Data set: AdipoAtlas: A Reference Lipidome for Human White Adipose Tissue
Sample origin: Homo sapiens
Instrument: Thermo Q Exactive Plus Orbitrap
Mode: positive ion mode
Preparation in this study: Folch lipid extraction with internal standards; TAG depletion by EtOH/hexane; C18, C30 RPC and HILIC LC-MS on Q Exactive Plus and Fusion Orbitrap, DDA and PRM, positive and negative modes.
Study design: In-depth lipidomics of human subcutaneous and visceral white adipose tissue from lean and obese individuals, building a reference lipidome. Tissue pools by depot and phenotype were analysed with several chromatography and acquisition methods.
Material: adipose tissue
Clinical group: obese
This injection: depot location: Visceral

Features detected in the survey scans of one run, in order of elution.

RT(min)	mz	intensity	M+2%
0.07	185.165	3.8e5	-
0.07	504.708	3.4e5	-
0.07	502.710	3.4e5	-
0.07	167.093	3.0e5	-
0.07	208.155	2.6e5	-
0.07	241.881	2.5e5	-
0.07	157.133	2.1e5	-
0.07	154.134	2.1e5	-
0.07	219.899	2.0e5	-
0.07	417.774	2.0e5	-
0.07	171.099	2.0e5	-
0.07	191.129	1.9e5	-
0.08	218.009	1.0e6	-
0.08	204.124	3.7e5	-
0.08	175.098	2.8e5	-
0.08	168.113	2.2e5	-
0.08	156.077	2.1e5	-
0.09	165.113	1.2e6	-
0.09	192.124	8.7e5	-
0.09	155.129	4.1e5	-
0.10	153.113	1.5e6	-
0.10	167.129	7.7e5	-
0.10	152.118	4.5e5	-
0.10	179.129	4.3e5	-
0.10	154.097	4.1e5	-
0.10	206.140	4.0e5	-
0.10	169.145	3.7e5	-
0.10	181.108	3.1e5	-
0.10	169.108	3.0e5	-
0.10	181.144	2.3e5	-
0.10	198.995	1.9e5	-
0.10	245.151	1.9e5	-
0.11	164.093	2.5e5	-
0.12	223.096	4.1e5	-
0.12	179.978	4.3e5	-
0.13	151.098	1.7e6	-
0.13	201.072	1.1e6	-
0.13	210.058	1.0e6	-
0.13	178.108	8.3e5	-
0.14	322.956	2.5e5	-
0.15	177.054	7.7e5	-
0.15	160.970	4.2e5	-
0.15	186.112	2.6e5	-
0.15	181.979	2.5e5	-
0.15	203.069	2.3e5	-
0.16	176.988	3.0e5	-
0.17	177.113	4.5e5	-
0.17	217.119	4.0e5	-
0.17	206.103	2.6e5	-
0.18	165.113	1.2e6	-
0.18	190.108	6.7e5	-
0.18	213.019	3.4e5	-
0.18	205.048	2.9e5	-
0.18	198.996	2.9e5	-
0.18	202.109	2.8e5	-
0.18	175.098	2.6e5	-
0.18	165.965	2.6e5	-
0.18	203.995	1.5e6	-
0.18	165.051	1.5e6	-
0.18	205.993	7.9e5	-
0.18	219.135	3.0e5	-
0.18	185.059	2.6e5	-
0.18	233.151	2.5e5	-
0.18	182.032	2.4e5	-
0.18	175.954	2.0e5	-
0.19	180.124	4.7e5	-
0.19	194.140	4.3e5	-
0.19	161.082	3.1e5	-
0.19	167.048	2.4e5	-
0.19	229.119	2.2e5	-
0.20	223.096	4.6e5	-
0.20	214.085	3.0e5	-
0.21	161.967	1.2e6	-
0.21	201.002	2.7e5	-
0.21	324.207	2.0e5	-
0.22	196.169	3.1e5	-
0.22	199.006	2.6e5	-
0.22	315.963	2.6e5	-
0.23	320.958	5.8e5	-
0.25	171.149	6.6e5	-
0.25	184.062	2.1e5	-
0.26	223.096	4.2e5	-
0.26	214.095	3.9e5	-
0.26	157.978	1.9e5	-
0.27	183.061	1.5e6	-
0.27	199.188	7.7e5	-
0.27	201.997	7.0e5	-
0.27	204.994	5.6e5	-
0.27	174.957	4.3e5	-
0.27	166.051	2.4e5	-
0.27	206.992	2.2e5	-
0.27	240.027	2.0e5	-
0.28	158.978	9.8e5	-
0.28	201.975	5.0e5	-
0.29	201.072	1.1e6	-
0.29	163.133	3.6e5	-
0.29	163.967	2.4e5	-
0.30	176.023	1.1e6	-
0.30	205.038	2.1e5	-
0.30	181.979	2.0e5	-
0.30	276.195	1.9e5	-
0.31	211.012	2.3e6	-
0.31	153.113	1.3e6	-
0.31	201.072	1.1e6	-
0.31	163.968	3.7e5	-
0.31	175.098	2.4e5	-
0.32	235.012	3.7e5	-
0.32	159.016	2.6e5	-
0.34	174.957	4.0e5	-
0.35	165.051	1.4e6	-
0.35	218.009	6.7e5	-
0.35	198.997	2.3e5	-
0.35	151.096	2.0e5	-
0.37	161.082	2.7e5	-
0.37	193.986	8.0e5	-
0.37	223.096	4.5e5	-
0.39	170.129	3.2e5	-
0.40	218.009	5.9e5	-
0.40	201.002	2.5e5	-
0.41	212.074	1.7e6	-
0.41	190.108	7.1e5	-
0.41	176.093	6.8e5	-
0.42	151.098	2.0e6	-
0.42	153.113	1.9e6	-
0.42	163.098	1.7e6	-
0.42	165.113	1.5e6	-
0.42	178.108	1.0e6	7
0.42	192.124	9.0e5	-
0.42	194.140	6.0e5	-
0.42	180.124	5.8e5	-
0.42	179.129	5.6e5	-
0.42	177.113	5.5e5	-
0.42	204.124	5.0e5	-
0.42	152.118	5.0e5	-
0.42	206.140	5.0e5	-
0.42	161.082	4.4e5	-
0.42	217.119	4.1e5	-
0.42	167.093	4.1e5	-
0.42	233.151	3.8e5	-
0.42	179.092	3.7e5	-
0.42	175.098	3.6e5	-
0.42	165.077	3.6e5	-
0.42	219.135	3.4e5	-
0.42	188.093	3.3e5	-
0.42	181.144	3.2e5	-
0.42	169.145	3.1e5	-
0.42	164.093	3.1e5	-
0.42	183.087	2.6e5	-
0.42	218.140	2.5e5	-
0.42	166.109	2.2e5	-
0.42	183.124	2.1e5	-
0.42	196.155	2.0e5	-
0.42	208.119	2.0e5	-
0.42	189.113	1.9e5	-
0.43	231.116	2.1e6	-
0.43	214.085	4.0e5	-
0.43	214.084	3.6e5	-
0.44	161.967	1.0e6	-
0.44	198.997	2.5e5	-
0.45	214.095	3.1e5	-
0.46	206.140	2.8e5	-
0.48	165.048	6.6e5	-
0.48	184.003	5.7e5	-
0.48	243.117	4.9e5	-
0.48	250.992	3.9e5	-
0.48	423.241	2.5e5	-
0.48	245.005	2.1e5	-
0.49	201.976	1.4e6	-
0.49	215.978	1.3e6	11
0.49	292.284	6.3e5	-
0.49	364.342	5.7e5	-
0.49	445.222	3.7e5	-
0.49	320.316	3.0e5	-
0.49	160.987	2.7e5	-
0.49	160.949	2.1e5	-
0.49	354.238	2.1e5	-
0.50	202.973	2.4e5	-
0.50	440.267	2.2e6	5
0.50	416.267	1.7e6	4
0.50	336.310	1.2e6	-
0.50	319.284	5.8e5	-
0.50	372.241	5.5e5	-
0.50	275.258	5.0e5	-
0.50	202.013	4.0e5	-
0.50	529.229	3.8e5	-
0.50	408.368	3.8e5	-
0.50	355.214	3.5e5	-
0.50	331.958	3.4e5	-
0.50	421.223	2.8e5	-
0.50	377.196	2.6e5	-
0.50	400.272	2.4e5	-
0.50	497.257	2.0e5	-
0.51	460.293	1.4e6	-
0.51	231.006	7.3e5	49
0.51	444.298	7.2e5	-
0.51	488.325	6.0e5	-
0.51	203.971	5.3e5	-
0.51	532.351	3.2e5	-
0.51	269.041	2.1e5	-
0.52	504.320	7.5e5	-
